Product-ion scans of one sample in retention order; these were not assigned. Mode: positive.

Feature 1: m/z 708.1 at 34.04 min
663.1 <100>  607.1 <25>  694.3 <11>  662.2 <6>  591.1 <4>  522.9 <3>

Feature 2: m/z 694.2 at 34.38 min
595.1 <100>  694.2 <63>  596.0 <29>  482.1 <20>  576.9 <19>  480.3 <12>  635.5 <7>  622.1 <6>  359.5 <4>  577.9 <4>

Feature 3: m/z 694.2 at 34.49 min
694.2 <100>  595.1 <87>  577.1 <41>  482.0 <23>  578.2 <19>  596.1 <17>  381.2 <10>  622.0 <7>  480.2 <7>  318.9 <3>  528.2 <3>

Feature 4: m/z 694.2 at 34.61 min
694.2 <100>  595.1 <87>  577.1 <32>  482.0 <20>  578.2 <16>  480.2 <12>  622.2 <11>  596.4 <4>  425.5 <3>

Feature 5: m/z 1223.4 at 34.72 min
1223.3 <100>  945.1 <34>  913.1 <28>  1119.6 <6>  1164.2 <4>  657.1 <3>

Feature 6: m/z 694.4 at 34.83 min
694.2 <100>  595.0 <77>  577.2 <22>  483.0 <16>  578.2 <14>  622.9 <14>  596.1 <13>  481.9 <9>  648.4 <9>  359.7 <7>  468.0 <6>  534.1 <6>  441.6 <5>  480.1 <3>

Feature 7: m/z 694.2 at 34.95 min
694.2 <100>  595.3 <50>  596.1 <25>  482.0 <23>  594.6 <14>  577.0 <10>  622.1 <3>  441.8 <3>

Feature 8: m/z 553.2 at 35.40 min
353.3 <100>  352.3 <37>  553.1 <16>  354.2 <15>  349.4 <10>  312.9 <9>  351.4 <8>  350.6 <5>  341.8 <4>  344.9 <4>  345.6 <3>

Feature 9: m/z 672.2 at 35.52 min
365.9 <100>  572.9 <28>  445.1 <28>  251.7 <21>  441.8 <11>  452.0 <9>  576.3 <4>

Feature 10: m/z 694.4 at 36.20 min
694.2 <100>  595.1 <43>  577.1 <27>  596.2 <19>  481.9 <16>  622.3 <13>  483.3 <7>  578.0 <6>  555.1 <4>  344.5 <4>  479.8 <3>  524.3 <3>  380.9 <3>

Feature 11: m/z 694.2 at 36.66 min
694.2 <100>  595.0 <97>  596.0 <51>  482.1 <29>  577.0 <28>  622.2 <19>  364.8 <14>  578.1 <11>  251.6 <5>  321.9 <5>  479.7 <4>

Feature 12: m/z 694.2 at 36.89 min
694.1 <100>  595.0 <66>  577.2 <52>  596.1 <24>  482.1 <21>  578.0 <7>  319.7 <6>  355.9 <5>  353.0 <4>  662.2 <3>  648.0 <3>  482.8 <3>  396.1 <2>

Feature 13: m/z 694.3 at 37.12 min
694.1 <100>  595.1 <86>  596.0 <34>  578.0 <34>  482.1 <31>  577.0 <25>  381.0 <10>  622.2 <6>  622.8 <3>

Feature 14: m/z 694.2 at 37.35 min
595.0 <100>  694.1 <71>  577.2 <43>  596.2 <30>  622.1 <19>  480.0 <11>  482.0 <10>  482.9 <7>  578.1 <6>  634.4 <5>  398.2 <5>

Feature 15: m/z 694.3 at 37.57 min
694.2 <100>  595.0 <58>  596.0 <33>  578.0 <26>  481.3 <14>  441.9 <10>  577.1 <9>  341.0 <9>  480.2 <6>  273.3 <5>  622.0 <5>  623.3 <5>  675.9 <4>  482.4 <4>

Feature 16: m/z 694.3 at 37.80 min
694.2 <100>  595.2 <98>  576.9 <78>  596.0 <39>  482.0 <26>  622.2 <13>  483.1 <10>  381.2 <9>  320.0 <9>  374.6 <6>  578.1 <4>

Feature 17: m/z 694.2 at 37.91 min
594.9 <100>  694.1 <83>  596.0 <59>  577.3 <18>  622.9 <5>  647.9 <4>  511.9 <4>  649.3 <4>  344.3 <3>

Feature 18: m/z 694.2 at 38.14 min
694.3 <100>  594.9 <86>  596.1 <44>  577.1 <18>  481.9 <13>  449.1 <12>  621.8 <11>  442.1 <8>  395.2 <7>  554.9 <7>  381.1 <5>  578.1 <4>  480.7 <4>  381.9 <4>

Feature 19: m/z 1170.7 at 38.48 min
1170.4 <100>  882.4 <11>  815.3 <10>  607.9 <5>

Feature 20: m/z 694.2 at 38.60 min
694.3 <100>  595.0 <100>  595.9 <31>  440.3 <14>  578.1 <14>  481.6 <13>  340.7 <10>  577.0 <7>  622.4 <7>  562.4 <7>

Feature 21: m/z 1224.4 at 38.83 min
1224.4 <100>  945.8 <21>  945.2 <20>  689.0 <10>

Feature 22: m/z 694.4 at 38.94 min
694.2 <100>  595.0 <52>  577.1 <33>  596.0 <31>  482.2 <16>  622.1 <15>  578.0 <9>  381.2 <8>  648.4 <8>  623.3 <7>  483.1 <7>  620.2 <7>

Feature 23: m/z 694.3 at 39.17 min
694.2 <100>  595.0 <90>  481.9 <28>  578.2 <23>  596.1 <19>  483.0 <18>  622.0 <13>  577.5 <10>  576.7 <9>  479.9 <8>  381.0 <5>  648.2 <3>

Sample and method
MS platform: LCQ Classic
Preparation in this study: Cyanobacterial extracts fractionated into nine fractions by polarity; LC-MS/MS on an LCQ Classic.
Run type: standard
Material: tumonoic acid I
Data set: Molecular networking as a dereplication strategy-Figure 3
